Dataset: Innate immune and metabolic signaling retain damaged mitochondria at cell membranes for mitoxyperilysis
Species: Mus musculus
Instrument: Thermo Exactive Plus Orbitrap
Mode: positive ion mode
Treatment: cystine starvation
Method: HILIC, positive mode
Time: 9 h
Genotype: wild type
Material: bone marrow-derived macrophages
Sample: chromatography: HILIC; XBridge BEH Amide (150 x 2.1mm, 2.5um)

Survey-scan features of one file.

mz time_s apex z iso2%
191.1539 732 2.9e5 - -
187.1550 732 2.6e5 - -
179.1539 732 2.5e5 - -
268.1857 732 2.5e5 - -
268.5663 732 2.5e5 - -
141.0907 732 2.2e5 - -
142.1588 734 3.2e6 - -
267.9868 734 2.2e6 1 -
140.1431 734 1.7e6 - -
311.1450 734 1.1e6 - -
700.5681 734 6.9e5 1 -
520.5075 734 4.5e5 - -
371.3143 734 4.4e5 - -
292.1018 734 4.1e5 - -
258.1074 734 4.1e5 - -
268.1609 734 3.6e5 - -
158.1649 734 3.1e5 - -
268.1572 734 3.1e5 - -
207.1851 734 2.4e5 - -
323.1329 734 2.4e5 - -
290.0014 734 2.4e5 - -
275.0738 737 3.0e6 1 -
306.0797 737 2.0e6 1 -
73.0282 737 1.6e6 - -
124.0868 737 1.6e6 - -
61.0284 737 1.4e6 - -
254.0876 737 1.3e6 - -
247.1434 737 8.7e5 1 -
69.0333 737 8.6e5 - -
61.0279 737 7.5e5 - -
161.1170 737 7.4e5 - -
101.0595 737 7.1e5 - -
271.2619 737 7.0e5 - -
362.7575 737 6.6e5 - -
164.0561 737 5.9e5 - -
520.1884 737 5.5e5 - -
181.1625 737 5.4e5 - -
291.0820 737 5.2e5 - -
329.1583 737 5.1e5 - -
213.1592 737 5.0e5 - -
